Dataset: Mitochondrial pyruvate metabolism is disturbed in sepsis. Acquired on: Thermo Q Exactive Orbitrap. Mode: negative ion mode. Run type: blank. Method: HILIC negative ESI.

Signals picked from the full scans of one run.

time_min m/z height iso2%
3.58 123.045 3.8e7 -
3.61 123.045 3.9e7 -
3.67 116.929 2.8e7 -
3.71 109.030 7.3e7 -
3.71 123.045 4.1e7 -
3.73 109.029 7.2e7 -
3.88 109.030 5.6e7 -
3.88 161.046 3.3e7 -
3.95 123.045 3.7e7 -
3.96 161.046 3.5e7 -
3.97 109.030 6.8e7 -
4.02 109.030 3.3e7 -
4.16 109.029 4.0e7 -
4.19 123.045 3.0e7 -
4.20 109.029 5.5e7 -
4.23 109.030 4.4e7 -
4.32 109.029 3.7e7 -
4.39 123.045 2.8e7 -
4.41 109.030 4.9e7 -
4.43 161.046 3.0e7 -
4.51 161.046 3.3e7 -
4.63 161.046 2.9e7 -
4.76 109.030 3.3e7 -
4.76 161.046 3.1e7 -
4.80 161.046 2.6e7 -
4.82 123.045 2.7e7 -
4.85 109.029 4.7e7 -
4.90 161.046 3.5e7 -
4.90 123.045 2.7e7 -
4.92 109.030 2.6e7 -
5.03 161.046 3.0e7 -
5.14 109.030 3.6e7 -
5.17 161.046 3.2e7 -
5.17 123.045 2.4e7 -
5.18 109.030 4.2e7 -
5.27 161.046 3.1e7 -
5.44 109.030 3.8e7 -
5.50 109.030 3.6e7 -
5.55 87.045 2.5e7 -
5.67 87.045 2.5e7 -
5.70 109.030 3.1e7 -
5.79 161.046 3.1e7 -
5.85 87.045 2.5e7 -
5.96 87.045 2.6e7 -
6.00 109.030 2.4e7 -
6.01 87.045 2.6e7 -
6.05 161.046 2.9e7 -
6.05 109.030 2.4e7 -
6.20 109.029 3.0e7 -
6.21 161.046 3.8e7 -
6.21 87.045 2.7e7 -
6.36 87.045 2.6e7 -
6.49 161.046 2.8e7 -
6.55 87.045 2.8e7 -
6.59 161.046 2.8e7 -
6.61 87.045 2.7e7 -
6.63 87.045 2.6e7 -
6.68 87.045 2.6e7 -
6.69 87.045 2.7e7 -
6.75 87.045 2.8e7 -
6.84 87.045 2.6e7 -
6.85 161.046 3.3e7 -
6.87 87.045 3.0e7 -
6.93 87.045 3.0e7 -
6.96 161.046 2.7e7 -
7.03 87.045 2.9e7 -
7.05 87.045 3.0e7 -
7.26 161.046 2.7e7 -
7.29 235.973 4.5e7 -
7.34 161.046 2.9e7 -
7.38 116.929 2.4e7 -
7.42 116.929 2.6e7 -
7.48 161.046 2.9e7 -
7.53 161.046 2.9e7 -
7.64 116.929 2.7e7 -
7.72 116.929 3.1e7 -
7.74 161.046 2.7e7 -
7.82 116.929 2.7e7 -
7.84 116.929 2.7e7 -
7.91 161.046 3.0e7 -
7.93 116.929 2.6e7 -
7.98 116.929 2.5e7 -
8.03 116.929 3.2e7 -
8.03 161.046 3.2e7 -
8.11 116.929 3.0e7 -
8.12 236.971 3.3e7 -
8.30 116.929 2.8e7 -
8.31 116.929 2.8e7 -
8.35 116.929 3.1e7 -
8.36 115.040 2.4e7 -
8.47 115.040 2.4e7 -
8.49 116.929 3.1e7 -
8.61 116.929 3.2e7 -
8.61 115.040 2.7e7 -
8.68 234.975 9.7e7 38
8.68 235.973 5.9e7 -
8.68 116.929 3.2e7 -
8.76 115.040 2.7e7 -
8.76 87.045 2.4e7 -
8.81 87.045 2.5e7 -
8.82 116.929 3.0e7 -
8.83 87.045 2.6e7 -
8.92 161.046 3.0e7 -
8.92 116.929 2.9e7 -
8.92 87.045 2.6e7 -
8.96 161.046 2.9e7 -
8.96 87.045 2.7e7 -
8.97 115.040 3.0e7 -
8.98 87.045 2.6e7 -
8.99 115.040 2.9e7 -
9.04 115.040 3.1e7 -
9.04 116.929 3.0e7 -
9.05 87.045 2.9e7 -
9.05 161.046 2.8e7 -
9.07 87.045 2.7e7 -
9.19 115.040 3.4e7 -
9.20 161.046 2.9e7 -
9.26 115.040 4.5e7 -
9.28 161.046 3.1e7 -
9.45 87.009 5.3e7 -
9.45 115.040 5.1e7 -
9.45 161.046 3.2e7 -
9.51 101.024 3.8e7 -
9.55 101.024 4.3e7 -
9.60 87.009 5.0e7 -
9.60 89.024 2.4e7 -
9.61 161.046 3.3e7 -
9.72 103.040 2.4e7 -
9.75 101.024 4.4e7 -
9.83 115.040 6.1e7 -
9.83 101.024 4.7e7 -
9.85 87.045 2.8e7 -
9.88 103.040 3.1e7 -
9.96 116.929 2.4e7 -
9.99 87.045 3.1e7 -
10.00 115.040 6.4e7 -
10.10 115.040 7.8e7 -
10.10 87.045 3.8e7 -
10.10 103.040 3.7e7 -
10.11 101.024 5.7e7 -
10.11 116.929 2.5e7 -
10.15 101.024 6.0e7 -
10.24 103.040 3.2e7 -
10.26 133.014 2.4e7 -
10.29 161.046 3.6e7 -
10.30 101.024 6.2e7 -
10.30 89.024 2.6e7 -
10.36 133.014 2.7e7 -
10.37 159.103 2.5e7 -
10.38 115.040 7.5e7 -
10.38 101.024 5.8e7 -
10.38 87.045 3.9e7 -
10.42 87.009 2.4e7 -
10.43 116.929 2.5e7 -
10.46 115.040 7.6e7 -
10.47 133.014 3.0e7 -
10.48 115.040 7.9e7 -
10.50 101.024 5.5e7 -
10.55 87.045 4.4e7 -
10.63 115.040 8.5e7 -
10.65 161.046 3.5e7 -
10.71 87.045 4.9e7 -
10.75 133.014 3.4e7 -
10.80 115.040 8.3e7 -
10.80 87.045 5.1e7 -
10.80 145.014 3.0e7 -
10.82 133.014 3.9e7 -
10.87 87.009 5.3e7 -
10.92 101.024 6.4e7 -
10.96 115.040 8.4e7 -
10.96 87.009 5.1e7 -
10.98 115.040 8.9e7 -
10.98 133.014 4.4e7 -
10.98 145.014 3.5e7 -
11.04 161.046 3.1e7 -
11.06 101.024 6.9e7 -
11.07 115.040 9.0e7 -
11.09 87.045 6.5e7 -
11.13 101.024 7.3e7 -
11.13 145.014 3.6e7 -
11.16 133.014 4.4e7 -
11.18 145.014 3.8e7 -
11.19 115.040 9.1e7 -
11.19 147.030 2.4e7 -
11.20 133.014 4.6e7 -
11.21 101.024 6.9e7 -
11.21 87.009 4.1e7 -
11.24 115.040 9.4e7 -
11.24 147.030 2.5e7 -
11.25 133.014 4.6e7 -
11.29 161.046 4.0e7 -
11.29 147.030 3.2e7 -
11.29 115.921 2.7e7 -
11.30 115.040 1.1e8 -
11.30 101.024 7.7e7 -
11.39 87.045 8.5e7 -
11.42 115.040 9.3e7 -
11.42 87.045 8.7e7 -
11.44 87.045 9.6e7 -
11.44 101.024 7.3e7 -
